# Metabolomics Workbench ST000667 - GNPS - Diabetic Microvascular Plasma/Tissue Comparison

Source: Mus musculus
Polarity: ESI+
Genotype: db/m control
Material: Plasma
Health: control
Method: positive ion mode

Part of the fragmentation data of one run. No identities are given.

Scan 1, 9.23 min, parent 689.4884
         mz Intensity %
   217.0173           8
   243.1351          20
   249.1744           6
   259.0643          11
   348.3015          25
   369.3492           9
   370.3636           7
   469.3446          11
   495.1391          26
   511.3788          66
   568.4272           7
   568.4506          16
   629.2995          18
   689.4884         100

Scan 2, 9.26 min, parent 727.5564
         mz Intensity %
    59.0621          17
    81.0709           1
   195.0373           7
   217.0223           2
   253.0862          19
   267.0098           1
   358.1959           2
   453.3578           5
   533.3420           1
   686.4550           1
   727.5570         100

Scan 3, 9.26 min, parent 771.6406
         mz Intensity %
    59.0626           9
   114.0917           6
   195.0368           7
   352.2184           8
   431.2849          11
   469.6550           5
   640.6254          19
   680.6227           4
   689.5567           5
   706.4450           6
   711.5584          26
   753.5775           5
   769.1470           6
   771.6352         100

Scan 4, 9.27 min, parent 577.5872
         mz Intensity %
    69.0777           2
    71.0848           5
   111.1185           4
   195.0345          24
   383.2033           2
   497.4290           5
   559.5519           4
   560.3227           3
   577.5939         100

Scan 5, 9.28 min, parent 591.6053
         mz Intensity %
    59.0621          11
   167.1802           3
   195.0363           2
   239.2399           4
   309.0497           2
   533.3502         100
   533.3884           8
   574.5499           4
   591.6097          88

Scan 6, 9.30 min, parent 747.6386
         mz Intensity %
    59.0630           9
   195.0323           3
   641.6334           3
   665.6288           6
   680.6193          51
   681.6245          44
   686.6302           6
   687.6294          37
   712.6331           3
   712.7480           4
   729.7679           3
   730.7061           7
   730.7328           4
   747.6406         100

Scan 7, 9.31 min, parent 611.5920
         mz Intensity %
    59.0737           4
   195.0364           3
   221.0775          17
   313.2773          81
   355.0750          38
   356.0605          26
   371.0567          13
   411.0538           5
   593.5864         100
   594.5884          17

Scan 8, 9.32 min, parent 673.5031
         mz Intensity %
   358.3402          18
   510.4628           3
   638.6117         100
   640.6214           9

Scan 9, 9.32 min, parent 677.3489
         mz Intensity %
   360.3513          11
   361.3545          13
   641.6303         100
   642.6332          15

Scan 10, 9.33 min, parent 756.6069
         mz Intensity %
   184.0766           1
   337.2399          20
   337.2653           1
   355.2542           9
   360.3638           1
   415.2948           1
   416.3024           1
   696.5771          27
   696.6039          11
   714.5917           4
   756.6072         100

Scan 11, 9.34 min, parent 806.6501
         mz Intensity %
   149.0188           3
   184.0728           7
   343.2583          19
   422.3219           9
   575.4926           3
   680.6198           3
   680.6503           3
   702.6009         100
   746.6099           4
   771.7733           2
   806.6478          47

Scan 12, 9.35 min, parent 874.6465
         mz Intensity %
   217.0175          47
   680.6198         100
   874.6467          83

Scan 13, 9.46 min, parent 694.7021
         mz Intensity %
   579.5338         100
   659.6721           3
   677.6707           4

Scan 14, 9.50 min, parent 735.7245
         mz Intensity %
    59.0635          11
   184.0745           2
   367.2243           2
   610.2485           3
   617.1816           5
   628.2809           3
   675.2139           2
   700.7057          14
   717.7083           4
   717.7332           3
   718.6765           3
   718.7124          13
   718.7480          26
   735.7267         100

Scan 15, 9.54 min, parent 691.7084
         mz Intensity %
    59.0627          14
   323.2547           1
   369.3503           2
   413.2675           2
   431.3804           3
   576.5140           4
   629.7991           1
   631.5234           2
   656.6359           2
   656.6608           5
   673.4957           2
   673.6660           1
   674.6780           8
   691.7021         100

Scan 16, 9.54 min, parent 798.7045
         mz Intensity %
   155.0699          10
   213.0388           3
   217.0164           3
   227.0543          84
   259.0810          29
   411.0457           7
   497.3468           6
   511.3608          81
   749.6241          11
   781.6545         100

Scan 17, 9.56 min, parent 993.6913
         mz Intensity %
    59.0661           1
   595.4684           5
   665.4579           1
   669.4747           1
   673.5082           2
   674.5084           1
   691.4650           3
   799.7377           1
   933.3325           1
   993.6923         100

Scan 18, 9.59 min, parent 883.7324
         mz Intensity %
    59.0630           9
   116.9689           1
   195.0364          14
   601.5096           4
   689.6312          12
   823.4430           2
   823.5071          18
   823.5812          26
   823.6013           2
   823.6178          11
   865.5353           5
   883.7402         100

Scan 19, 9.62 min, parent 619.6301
         mz Intensity %
    59.0607          21
   153.1606          67
   293.2771          70
   601.6378          33
   602.5833         100

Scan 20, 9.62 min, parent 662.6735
         mz Intensity %
    99.1143           3
   244.9518           3
   627.6173           3
   645.6553         100
   662.6725          47

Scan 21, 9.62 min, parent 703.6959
         mz Intensity %
    59.0618           8
   184.0680           2
   195.0369           2
   281.2779           2
   360.3503          11
   360.3720           2
   388.3794          18
   429.3641           5
   445.3774           2
   668.6594         100
   703.6993          79

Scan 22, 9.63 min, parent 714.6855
         mz Intensity %
    59.0620          12
    59.0873           1
   369.3449           3
   441.3078           3
   551.5018           3
   599.4918           2
   679.6885           4
   697.6526           1
   697.6862           1
   714.6829         100

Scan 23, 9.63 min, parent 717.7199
         mz Intensity %
    59.0626          10
   141.1582           1
   155.0712           1
   402.3704           1
   429.3689           8
   430.3653           1
   430.3877           3
   445.3696           6
   503.4161           2
   700.4979           3
   717.7162         100

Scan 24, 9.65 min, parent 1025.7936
         mz Intensity %
    59.0668           3
   102.0934           1
   184.0734           9
   185.0747           2
   195.0343           2
   669.4960           2
   695.5034           1
   695.5258           1
   831.7318           2
   831.7798           3
   945.6932           1
   965.5372           4
   965.6271           3
  1025.7931         100

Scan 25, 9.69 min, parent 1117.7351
         mz Intensity %
   116.9673           4
   195.0357         100
   359.2681           4
   645.4811           3
   645.4998           4
   923.6675           4
   923.6897           9
   923.7209           9
   923.7836           3
   971.7065           6
   972.7280           7
  1057.6189           4
  1057.6992           4
  1117.7339          96

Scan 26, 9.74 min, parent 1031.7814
         mz Intensity %
    59.0628           3
   195.0385           1
   621.4703           1
   852.5287           1
   936.5630           4
   946.7061           1
   949.7161           1
   954.5699           3
   966.5944           1
   971.5303           1
   971.7076          15
   973.7075          11
   996.6158           1
  1031.7775         100

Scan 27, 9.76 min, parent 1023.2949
         mz Intensity %
    59.0625           4
   621.4846           1
   643.4624           4
   647.5029           1
   669.4781           2
   669.5015           3
   691.4738           6
   694.4941           3
   828.7881           1
   968.6055           2
   971.7023          47
  1023.2991         100

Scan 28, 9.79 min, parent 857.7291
         mz Intensity %
    59.0623           7
   195.0354          26
   412.3070           4
   537.4814           9
   538.4770           4
   538.5158           5
   762.5037          18
   774.5330           6
   792.5594           5
   797.4561           3
   797.4850           3
   822.5879           3
   825.6966           3
   857.7329         100

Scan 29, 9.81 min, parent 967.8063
         mz Intensity %
   293.2259           3
   311.2452           8
   312.2488           4
   337.2747           4
   621.4863          60
   622.4904         100
   624.5042           3
   647.5008          11
   648.5061          23
   670.4887           4
   695.5026           4
   696.5065          12
   950.7299          24
   964.6503           4

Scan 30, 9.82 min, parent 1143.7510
         mz Intensity %
   195.0351          31
   947.6750           3
   947.7239           2
   948.7106          16
   948.7415           4
   949.7161         100
   949.8273           2
   985.6965           4
   998.7101           5
  1143.7522          59
